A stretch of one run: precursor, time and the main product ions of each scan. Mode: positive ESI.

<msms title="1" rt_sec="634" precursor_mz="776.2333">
<peaks>
<p mz="135.0352" int="5.41"/>
<p mz="149.0444" int="8.08"/>
<p mz="167.0547" int="14.38"/>
<p mz="184.0760" int="6.08"/>
<p mz="190.0430" int="5.41"/>
<p mz="223.0640" int="35.13"/>
<p mz="224.0677" int="12.67"/>
<p mz="261.1063" int="6.45"/>
<p mz="265.1143" int="6.15"/>
<p mz="266.9923" int="5.49"/>
<p mz="281.0498" int="13.71"/>
<p mz="285.0126" int="14.60"/>
<p mz="286.0181" int="6.23"/>
<p mz="299.0592" int="33.42"/>
<p mz="300.0656" int="15.87"/>
<p mz="301.0717" int="5.56"/>
<p mz="341.0181" int="18.24"/>
<p mz="355.0676" int="100.00"/>
<p mz="356.0722" int="22.90"/>
<p mz="357.0779" int="17.13"/>
<p mz="359.0284" int="39.43"/>
<p mz="360.0251" int="12.98"/>
<p mz="361.0247" int="13.71"/>
<p mz="362.0370" int="6.90"/>
<p mz="371.0997" int="57.18"/>
<p mz="372.0961" int="10.23"/>
<p mz="373.0850" int="18.60"/>
<p mz="374.0840" int="13.56"/>
<p mz="375.0680" int="6.01"/>
<p mz="397.2177" int="5.93"/>
<p mz="429.0882" int="34.33"/>
<p mz="430.0876" int="9.49"/>
<p mz="445.1253" int="7.42"/>
<p mz="446.1344" int="6.15"/>
<p mz="693.9886" int="36.40"/>
<p mz="694.9948" int="11.79"/>
</peaks>
</msms>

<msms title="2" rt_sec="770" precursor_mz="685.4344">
<peaks>
<p mz="123.0464" int="10.86"/>
<p mz="135.0821" int="5.16"/>
<p mz="139.0696" int="6.34"/>
<p mz="149.0624" int="5.61"/>
<p mz="175.0366" int="5.43"/>
<p mz="184.1023" int="5.61"/>
<p mz="196.1151" int="5.34"/>
<p mz="205.0468" int="5.70"/>
<p mz="209.0796" int="12.67"/>
<p mz="216.9221" int="5.61"/>
<p mz="221.1098" int="5.25"/>
<p mz="238.1068" int="10.86"/>
<p mz="239.0864" int="5.97"/>
<p mz="261.0690" int="5.34"/>
<p mz="265.1319" int="5.70"/>
<p mz="271.1075" int="6.88"/>
<p mz="275.1246" int="5.88"/>
<p mz="305.1796" int="6.60"/>
<p mz="317.0737" int="5.61"/>
<p mz="327.1838" int="7.60"/>
<p mz="337.1140" int="5.16"/>
<p mz="337.1607" int="5.34"/>
<p mz="360.9629" int="7.87"/>
<p mz="363.1846" int="6.52"/>
<p mz="365.1705" int="5.70"/>
<p mz="383.2006" int="6.06"/>
<p mz="385.1718" int="10.86"/>
<p mz="439.2334" int="9.69"/>
<p mz="685.4317" int="100.00"/>
</peaks>
</msms>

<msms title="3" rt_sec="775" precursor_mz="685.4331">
<peaks>
<p mz="82.9446" int="4.14"/>
<p mz="83.0848" int="4.45"/>
<p mz="122.0375" int="5.19"/>
<p mz="137.1011" int="3.77"/>
<p mz="147.0840" int="3.77"/>
<p mz="161.0149" int="3.52"/>
<p mz="164.0780" int="4.39"/>
<p mz="181.0825" int="4.02"/>
<p mz="195.0263" int="3.52"/>
<p mz="196.0725" int="4.63"/>
<p mz="197.0783" int="8.09"/>
<p mz="213.0774" int="4.45"/>
<p mz="214.9865" int="4.82"/>
<p mz="227.0928" int="4.57"/>
<p mz="237.1012" int="5.37"/>
<p mz="251.1265" int="7.54"/>
<p mz="253.1061" int="5.00"/>
<p mz="255.1182" int="7.10"/>
<p mz="261.0716" int="5.19"/>
<p mz="265.1770" int="3.52"/>
<p mz="267.1243" int="3.52"/>
<p mz="276.9437" int="5.44"/>
<p mz="283.1187" int="3.70"/>
<p mz="295.1395" int="4.02"/>
<p mz="295.1948" int="4.45"/>
<p mz="299.1096" int="4.26"/>
<p mz="325.1173" int="3.77"/>
<p mz="353.1578" int="3.58"/>
<p mz="369.1486" int="3.52"/>
<p mz="381.1482" int="4.45"/>
<p mz="381.1889" int="5.99"/>
<p mz="427.2078" int="4.14"/>
<p mz="475.3990" int="5.50"/>
<p mz="525.4177" int="3.83"/>
<p mz="571.5015" int="3.58"/>
<p mz="685.4392" int="100.00"/>
</peaks>
</msms>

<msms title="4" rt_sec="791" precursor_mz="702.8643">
<peaks>
<p mz="90.9775" int="6.28"/>
<p mz="140.0751" int="4.37"/>
<p mz="158.9659" int="12.32"/>
<p mz="165.0552" int="4.93"/>
<p mz="184.0732" int="20.20"/>
<p mz="207.0988" int="6.65"/>
<p mz="226.9520" int="100.00"/>
<p mz="227.9524" int="12.68"/>
<p mz="229.0155" int="5.91"/>
<p mz="294.9188" int="3.57"/>
<p mz="294.9500" int="4.74"/>
<p mz="308.9618" int="4.13"/>
<p mz="361.9374" int="4.56"/>
<p mz="362.9215" int="16.20"/>
<p mz="393.2829" int="4.43"/>
<p mz="429.2177" int="4.13"/>
<p mz="430.9008" int="7.70"/>
<p mz="430.9259" int="6.59"/>
<p mz="463.7605" int="4.06"/>
<p mz="566.8849" int="3.82"/>
<p mz="580.9771" int="3.70"/>
</peaks>
</msms>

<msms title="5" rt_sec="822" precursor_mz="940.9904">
<peaks>
<p mz="532.3315" int="31.01"/>
<p mz="631.7809" int="42.24"/>
<p mz="650.2100" int="31.01"/>
<p mz="831.0275" int="32.62"/>
<p mz="921.9977" int="100.00"/>
<p mz="940.9885" int="57.76"/>
</peaks>
</msms>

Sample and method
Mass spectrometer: maXis
Study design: Newly discovered amino acid conjugated bile acids produced by the microbiome are characterised.
Material: cholic acid isoleucine conjugate standard
Dilution: 1 in 50
Run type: standard
Study: Novel Conjugate Bile Acids
